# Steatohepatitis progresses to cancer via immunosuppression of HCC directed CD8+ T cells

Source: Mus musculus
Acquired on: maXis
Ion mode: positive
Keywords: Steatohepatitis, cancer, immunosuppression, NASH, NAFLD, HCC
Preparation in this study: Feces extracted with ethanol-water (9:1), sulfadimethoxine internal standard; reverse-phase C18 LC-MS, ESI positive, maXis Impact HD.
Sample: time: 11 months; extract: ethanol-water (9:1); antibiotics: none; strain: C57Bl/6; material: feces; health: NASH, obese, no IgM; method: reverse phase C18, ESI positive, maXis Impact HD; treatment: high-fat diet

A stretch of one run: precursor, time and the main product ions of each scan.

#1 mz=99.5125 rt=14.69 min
ABUNDANT (over 50%): [97.0097 88.0044]
LESS ABUNDANT (15 to 50%): [98.0066]
LOW ABUNDANCE (up to 15%): [95.9472 93.0032 87.0035 82.0656 80.9397]

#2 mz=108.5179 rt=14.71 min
ABUNDANT (over 50%): [87.0035]
LESS ABUNDANT (15 to 50%): [98.0133 96.0090]
LOW ABUNDANCE (up to 15%): [106.0147 99.9478 97.0106 77.9999]

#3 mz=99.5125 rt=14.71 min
ABUNDANT (over 50%): [97.0093]
LESS ABUNDANT (15 to 50%): [98.0066 96.0085 88.0051 87.0034 78.9979]
LOW ABUNDANCE (up to 15%): [96.9137 94.9434 92.9488 90.9465 89.9986 87.0331 77.9999]

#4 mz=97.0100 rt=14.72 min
ABUNDANT (over 50%): [87.0045]
LESS ABUNDANT (15 to 50%): [90.9441]
LOW ABUNDANCE (up to 15%): [97.0111 87.1218 85.0078 77.9988]

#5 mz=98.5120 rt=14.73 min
ABUNDANT (over 50%): [97.0101 96.0085 87.0036]
LESS ABUNDANT (15 to 50%): [88.0027 86.0051]
LOW ABUNDANCE (up to 15%): [91.0032 90.9482 90.0165 84.9424 78.9988]

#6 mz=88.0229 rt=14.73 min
ABUNDANT (over 50%): [77.9982]
LESS ABUNDANT (15 to 50%): [88.0224 86.0056 82.9961 74.9357]

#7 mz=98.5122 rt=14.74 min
ABUNDANT (over 50%): [97.0107 96.0083 87.0037]
LOW ABUNDANCE (up to 15%): [95.9850 93.0030 90.9493 88.9980 88.0034 86.0069 77.9982]

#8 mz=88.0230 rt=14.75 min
ABUNDANT (over 50%): [86.0061]
LESS ABUNDANT (15 to 50%): [85.0064 77.9971]

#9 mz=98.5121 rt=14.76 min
ABUNDANT (over 50%): [97.0097 96.0086 87.0039]
LESS ABUNDANT (15 to 50%): [88.0029]
LOW ABUNDANCE (up to 15%): [96.1026 95.9855 95.0100 94.0008 88.0228 86.0056 82.9951]

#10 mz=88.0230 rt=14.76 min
ABUNDANT (over 50%): [77.9986]
LESS ABUNDANT (15 to 50%): [86.0050 84.0017]

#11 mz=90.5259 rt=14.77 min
ABUNDANT (over 50%): [87.0038]
LESS ABUNDANT (15 to 50%): [88.0235 79.0181]
LOW ABUNDANCE (up to 15%): [88.0045 82.9963 78.9943 77.9969]

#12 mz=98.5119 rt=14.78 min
ABUNDANT (over 50%): [96.0086 87.0044]
LESS ABUNDANT (15 to 50%): [97.0086 88.0057]
LOW ABUNDANCE (up to 15%): [95.0103 90.9481 90.9298 86.9524 81.9384 78.9995 78.0009]

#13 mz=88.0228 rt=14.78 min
ABUNDANT (over 50%): [86.0053 83.9743 77.9997]

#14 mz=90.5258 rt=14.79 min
ABUNDANT (over 50%): [87.0035]
LESS ABUNDANT (15 to 50%): [88.0241 88.0039]
LOW ABUNDANCE (up to 15%): [88.0497 87.0859 86.0058 79.0144 77.9975]

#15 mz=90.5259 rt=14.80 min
ABUNDANT (over 50%): [87.0038]
LESS ABUNDANT (15 to 50%): [88.0234]
LOW ABUNDANCE (up to 15%): [88.0029 79.0180 78.0041]

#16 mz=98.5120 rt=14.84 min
ABUNDANT (over 50%): [96.0094 87.0038]
LESS ABUNDANT (15 to 50%): [86.0067]
LOW ABUNDANCE (up to 15%): [97.0100 95.0104 77.9996]

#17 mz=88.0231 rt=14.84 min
ABUNDANT (over 50%): [77.9986]
LESS ABUNDANT (15 to 50%): [86.0032 83.0020 76.9997]
LOW ABUNDANCE (up to 15%): [81.9965]

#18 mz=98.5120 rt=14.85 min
ABUNDANT (over 50%): [96.0091 87.0039]
LOW ABUNDANCE (up to 15%): [97.0113 95.0126 90.9481 86.0066 77.9989]

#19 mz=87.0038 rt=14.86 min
ABUNDANT (over 50%): [87.0052 84.0160]
LESS ABUNDANT (15 to 50%): [82.9991 75.0099]

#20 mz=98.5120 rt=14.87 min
ABUNDANT (over 50%): [96.0091 87.0033]
LOW ABUNDANCE (up to 15%): [88.0036 86.0074 77.9967]

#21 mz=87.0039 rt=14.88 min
ABUNDANT (over 50%): [87.0027 84.0119 75.0116]
LESS ABUNDANT (15 to 50%): [85.0102]

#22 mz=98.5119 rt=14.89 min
ABUNDANT (over 50%): [96.0084 87.0033]
LOW ABUNDANCE (up to 15%): [97.0095 95.0113 86.0068]

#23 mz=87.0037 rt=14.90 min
ABUNDANT (over 50%): [84.0154 75.0086]

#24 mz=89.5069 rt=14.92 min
ABUNDANT (over 50%): [87.0036]
LOW ABUNDANCE (up to 15%): [86.0057]

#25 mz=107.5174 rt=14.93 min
ABUNDANT (over 50%): [93.0196]
LESS ABUNDANT (15 to 50%): [95.0121 87.0036 86.0066 75.0088]
LOW ABUNDANCE (up to 15%): [104.0360 104.0174 97.9519 96.0080 86.0584 84.0137 77.0006]

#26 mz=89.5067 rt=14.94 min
ABUNDANT (over 50%): [87.0038]
LOW ABUNDANCE (up to 15%): [86.0061 77.9979]

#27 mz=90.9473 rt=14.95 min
ABUNDANT (over 50%): [87.0042]
LOW ABUNDANCE (up to 15%): [90.9470 77.9964]

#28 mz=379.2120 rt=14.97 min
ABUNDANT (over 50%): [355.1915]
LESS ABUNDANT (15 to 50%): [356.1969 337.1896 335.1644]
LOW ABUNDANCE (up to 15%): [377.2679 361.3199 359.2157 354.0369 353.2149 346.3624 342.2625 339.2195 338.1830 337.0909 336.6819 336.1525 334.1646 333.1760 331.2188 329.0488 328.3808 318.8510 292.9010 281.0998 276.8626 265.2939 227.0314 222.9633 222.8825 206.0158 200.0278 197.8794 190.0239 182.9290 164.9955 118.9212]

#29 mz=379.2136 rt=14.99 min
ABUNDANT (over 50%): [355.1950]
LESS ABUNDANT (15 to 50%): [337.1813 335.1721 334.1614]
LOW ABUNDANCE (up to 15%): [377.1617 367.4548 356.1943 349.2247 338.1874 336.1757 336.1220 336.0552 331.2189 330.6636 328.8108 316.9028 309.9036 304.8101 298.8073 297.1208 294.9132 278.1022 257.2751 257.0770 244.8636 230.0425 213.0522 188.0087 187.0123 184.0120 169.0422 165.0350 164.9999 154.0066 135.0632 113.9713]

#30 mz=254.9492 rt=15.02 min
ABUNDANT (over 50%): [213.9246 209.9853 191.9731]
LESS ABUNDANT (15 to 50%): [250.9372 231.9357 229.9350 214.9899 173.9890 173.9595 150.9678]
LOW ABUNDANCE (up to 15%): [240.9419 232.9937 232.9353 232.0302 231.9003 224.0698 223.0455 219.2123 214.9193 207.9854 195.9099 194.9777 192.9805 164.9875 158.9399 155.9748 146.9760 135.9777 132.9558 121.0345 115.9628 113.9657 112.0280 109.0999 97.9708 89.0572]
